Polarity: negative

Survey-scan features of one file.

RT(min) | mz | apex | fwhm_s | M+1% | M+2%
0.71 | 503.924 | 1.8e2 | 3 | - | -
0.71 | 858.850 | 1.1e2 | 3 | - | -
0.71 | 115.991 | 8.0e1 | 5 | - | -
0.71 | 405.916 | 7.0e1 | 3 | - | -
0.71 | 779.803 | 6.5e1 | 5 | - | -
0.71 | 732.874 | 6.2e1 | 2 | - | -
0.71 | 426.916 | 5.2e1 | 3 | - | -
0.71 | 794.788 | 4.9e1 | 2 | - | -
0.71 | 390.927 | 4.7e1 | 4 | - | -
0.72 | 272.958 | 1.1e3 | 3 | - | -
0.72 | 516.901 | 7.6e2 | 4 | 51 | 59
0.72 | 402.920 | 7.3e2 | 4 | 36 | 38
0.72 | 500.925 | 5.8e2 | 3 | - | -
0.72 | 174.957 | 5.4e2 | 6 | - | -
0.72 | 532.879 | 5.0e2 | 4 | 44 | 43
0.72 | 273.963 | 4.1e2 | 4 | - | -
0.72 | 114.988 | 3.7e2 | 6 | - | -
0.72 | 501.925 | 3.7e2 | 4 | - | -
0.72 | 386.943 | 3.5e2 | 4 | - | -
0.72 | 632.882 | 2.7e2 | 3 | - | -
0.72 | 631.882 | 2.3e2 | 4 | - | -
0.72 | 290.941 | 2.1e2 | 5 | 11 | -
0.72 | 648.861 | 2.0e2 | 4 | - | -
0.72 | 388.942 | 1.9e2 | 4 | - | -
0.72 | 662.840 | 1.9e2 | 3 | 48 | 41
0.72 | 746.863 | 1.9e2 | 3 | - | -
0.72 | 744.868 | 1.8e2 | 3 | - | -
0.72 | 876.824 | 1.7e2 | 3 | 60 | -
0.72 | 745.867 | 1.7e2 | 4 | - | -
0.72 | 387.945 | 1.7e2 | 4 | - | -
0.72 | 519.897 | 1.6e2 | 3 | - | -
0.72 | 614.908 | 1.5e2 | 3 | - | -
0.72 | 504.916 | 1.5e2 | 3 | - | -
0.72 | 130.971 | 1.4e2 | 4 | - | -
0.72 | 860.847 | 1.2e2 | 3 | - | -
0.72 | 1006.783 | 1.1e2 | 3 | - | -
0.72 | 1004.784 | 1.0e2 | 4 | - | -
0.72 | 990.804 | 1.0e2 | 3 | 71 | -
0.72 | 615.909 | 1.0e2 | 4 | - | -
0.72 | 146.963 | 1.0e2 | 5 | - | -
0.72 | 859.842 | 8.2e1 | 3 | - | -
0.72 | 730.887 | 8.2e1 | 3 | 73 | -
0.72 | 420.899 | 8.0e1 | 4 | - | -
0.72 | 863.834 | 5.3e1 | 3 | - | -
0.72 | 1365.690 | 5.2e1 | 3 | - | -
0.72 | 620.862 | 4.1e1 | 3 | - | -
0.73 | 274.961 | 4.4e2 | 5 | - | -
0.73 | 646.859 | 3.4e2 | 3 | - | -
0.73 | 304.918 | 3.4e2 | 5 | 10 | -
0.73 | 760.842 | 2.9e2 | 3 | 60 | -
0.73 | 776.820 | 2.4e2 | 3 | 48 | 55
0.73 | 890.802 | 1.5e2 | 3 | 67 | 89
0.73 | 616.905 | 1.5e2 | 3 | - | -
0.73 | 875.824 | 1.3e2 | 3 | - | -
0.73 | 634.874 | 1.3e2 | 3 | - | -
0.73 | 748.853 | 1.0e2 | 3 | - | -
0.73 | 1020.760 | 7.3e1 | 3 | - | -
0.73 | 678.821 | 6.5e1 | 2 | - | -
0.73 | 1118.771 | 6.4e1 | 2 | - | -
0.73 | 1008.784 | 6.1e1 | 3 | - | -
0.73 | 907.788 | 5.9e1 | 3 | - | -
0.73 | 1218.772 | 5.6e1 | 3 | - | -
0.73 | 1106.788 | 5.5e1 | 3 | - | -
0.73 | 894.786 | 5.5e1 | 3 | - | -
0.73 | 556.872 | 5.4e1 | 3 | - | -
0.73 | 276.961 | 5.2e1 | 4 | - | -
0.73 | 228.974 | 4.9e1 | 3 | - | -
0.74 | 548.858 | 1.9e2 | 4 | - | -
0.74 | 792.794 | 1.1e2 | 3 | 44 | -
0.74 | 1022.760 | 7.3e1 | 2 | - | -
0.74 | 1134.759 | 7.1e1 | 4 | - | -
0.74 | 418.898 | 4.4e2 | 4 | 20 | -
0.75 | 288.937 | 9.4e2 | 4 | - | -
0.76 | 116.988 | 6.8e1 | 5 | - | -
0.77 | 242.941 | 1.0e3 | 2 | 21 | -
0.77 | 158.977 | 1.0e3 | 6 | 21 | 20
0.77 | 326.904 | 8.2e2 | 2 | 21 | 36
0.77 | 410.869 | 6.3e2 | 3 | 18 | 43
0.77 | 426.847 | 2.5e2 | 2 | - | -
0.77 | 494.831 | 2.0e2 | 2 | - | -
0.77 | 342.883 | 1.9e2 | 2 | - | -
0.77 | 916.640 | 1.3e2 | 2 | - | -
0.78 | 662.753 | 1.8e2 | 2 | - | -
0.78 | 616.758 | 7.8e1 | 2 | - | -
0.78 | 145.931 | 6.0e1 | 2 | - | -
0.79 | 464.809 | 8.1e2 | 3 | - | -
0.79 | 548.770 | 7.8e2 | 3 | - | -
0.79 | 632.733 | 6.4e2 | 3 | - | -
0.79 | 716.694 | 5.6e2 | 3 | - | -
0.79 | 800.660 | 5.4e2 | 2 | - | -
0.79 | 884.620 | 4.1e2 | 3 | - | -
0.79 | 634.732 | 3.8e2 | 3 | - | -
0.79 | 802.660 | 3.7e2 | 3 | - | -
0.79 | 718.695 | 3.7e2 | 3 | - | -
0.79 | 466.808 | 3.1e2 | 3 | - | -
0.79 | 886.620 | 2.9e2 | 2 | - | -
0.79 | 968.584 | 2.9e2 | 2 | - | -
0.79 | 1054.544 | 2.5e2 | 2 | - | -
0.79 | 1052.547 | 2.2e2 | 3 | - | -
0.79 | 1136.511 | 2.1e2 | 2 | - | -
